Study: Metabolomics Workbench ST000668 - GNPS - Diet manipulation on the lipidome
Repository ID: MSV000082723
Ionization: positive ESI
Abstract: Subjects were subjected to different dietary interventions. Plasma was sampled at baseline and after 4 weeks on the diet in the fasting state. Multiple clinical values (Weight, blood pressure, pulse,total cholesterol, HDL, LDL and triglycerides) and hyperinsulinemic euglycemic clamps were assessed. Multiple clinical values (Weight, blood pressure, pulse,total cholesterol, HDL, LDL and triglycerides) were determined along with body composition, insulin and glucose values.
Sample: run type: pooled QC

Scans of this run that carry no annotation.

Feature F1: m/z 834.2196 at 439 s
<pre>
{834.2203, 100}
{579.5348, 56}
{371.1016, 33}
{720.5531, 27}
{355.0696, 27}
{445.1193, 20}
{429.0890, 13}
{359.0276, 10}
{299.0616, 8}
{223.0631, 3}
{285.0102, 3}
{297.0825, 2}
{519.1392, 2}
{373.0816, 2}
{447.0981, 2}
{503.1075, 2}
</pre>

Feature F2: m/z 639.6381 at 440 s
<pre>
{537.3913, 100}
{515.4109, 60}
{560.4688, 29}
{639.6381, 26}
{88.1131, 23}
{329.2139, 21}
{573.4678, 21}
{532.4377, 13}
{534.5228, 7}
{560.5510, 5}
</pre>

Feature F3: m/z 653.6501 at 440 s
<pre>
{537.3924, 100}
{515.4147, 70}
{560.4654, 42}
{639.6344, 28}
{534.5201, 24}
{329.2150, 19}
{264.2707, 14}
{532.4296, 11}
{573.4606, 10}
{573.4786, 8}
{552.5298, 6}
{516.5178, 5}
{102.1273, 4}
{653.6435, 4}
{532.4444, 4}
{347.2381, 3}
{384.3156, 3}
{639.4951, 2}
{535.5294, 2}
{265.2676, 2}
</pre>

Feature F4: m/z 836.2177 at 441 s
<pre>
{742.5344, 100}
{836.2176, 45}
{537.3950, 15}
{601.5135, 12}
{699.4932, 10}
{579.5336, 9}
{515.4121, 8}
{371.0999, 7}
{373.0986, 6}
{639.6398, 6}
{164.0085, 5}
{355.0697, 5}
{560.4685, 5}
{447.1176, 4}
{357.0673, 4}
{372.1010, 3}
{446.1184, 3}
{445.1196, 3}
{534.5228, 3}
{532.4365, 3}
{356.0701, 3}
{431.0867, 3}
</pre>

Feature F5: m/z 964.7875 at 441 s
<pre>
{742.5345, 100}
{836.2155, 65}
{574.5159, 49}
{964.7914, 23}
{355.0688, 12}
{413.2643, 12}
{371.0989, 12}
{373.0974, 12}
{537.3956, 12}
{699.4913, 9}
{357.0682, 8}
{601.5154, 8}
{447.1215, 7}
{515.4100, 7}
{579.5316, 7}
{356.0691, 7}
{445.1191, 6}
{372.1021, 6}
{560.4728, 6}
{431.0870, 5}
{534.5235, 5}
{639.6354, 4}
</pre>

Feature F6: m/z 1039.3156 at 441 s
<pre>
{998.2855, 100}
{1039.3081, 31}
{371.1008, 23}
{355.0695, 23}
{429.0876, 19}
{445.1192, 14}
{963.2459, 11}
{299.0609, 8}
{503.1068, 8}
{359.0287, 8}
{836.2124, 6}
{742.5319, 6}
{574.5145, 6}
{59.0624, 4}
{964.7919, 4}
{285.0087, 2}
{519.1356, 2}
</pre>

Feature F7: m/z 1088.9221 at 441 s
<pre>
{998.2847, 100}
{537.3943, 75}
{1039.3085, 52}
{1088.9188, 32}
{574.5134, 16}
{963.2493, 12}
{371.1003, 11}
{429.0871, 10}
{445.1196, 10}
{355.0710, 9}
{742.5341, 7}
{836.2159, 6}
{503.1062, 5}
{359.0254, 4}
{964.7881, 3}
{299.0627, 3}
{373.0804, 3}
</pre>

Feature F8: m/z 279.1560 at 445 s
<pre>
{149.0228, 100}
{219.0557, 69}
{195.0172, 51}
{177.0425, 45}
{237.0640, 30}
{195.0531, 28}
{177.0066, 27}
{98.9760, 22}
{219.0891, 15}
{237.1007, 13}
{159.0313, 10}
{121.0277, 8}
{201.0449, 7}
{116.9858, 7}
{205.0847, 7}
{173.0524, 7}
{158.9948, 6}
{279.1559, 6}
{209.0816, 5}
{134.9962, 5}
{171.0356, 3}
{167.0342, 3}
</pre>

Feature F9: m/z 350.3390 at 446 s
<pre>
{279.0933, 100}
{350.3412, 61}
{219.0560, 53}
{195.0173, 25}
{149.0235, 24}
{237.0653, 22}
{177.0441, 16}
{219.0908, 16}
{237.0999, 14}
{195.0544, 13}
{177.0076, 7}
{209.0822, 7}
{279.1566, 6}
{205.0848, 4}
{173.0508, 4}
{154.0797, 3}
{191.0664, 3}
{279.2056, 3}
{171.0360, 3}
{219.1130, 3}
{154.1217, 3}
{195.0863, 2}
</pre>

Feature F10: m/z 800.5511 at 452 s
<pre>
{784.5812, 100}
{800.5539, 71}
{725.5073, 22}
{601.5145, 14}
{741.4796, 12}
{579.5332, 7}
</pre>

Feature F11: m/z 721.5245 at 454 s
<pre>
{580.5376, 100}
{610.1821, 15}
{579.5325, 7}
{355.0692, 4}
</pre>

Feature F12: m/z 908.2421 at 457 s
<pre>
{742.5338, 100}
{908.2357, 83}
{371.1009, 24}
{355.0689, 20}
{445.1186, 16}
{429.0875, 10}
{699.4913, 9}
{601.5158, 8}
{579.5321, 7}
{299.0616, 6}
{359.0277, 5}
{519.1379, 3}
{297.0818, 3}
{848.5223, 2}
{373.0812, 2}
{223.0631, 2}
</pre>
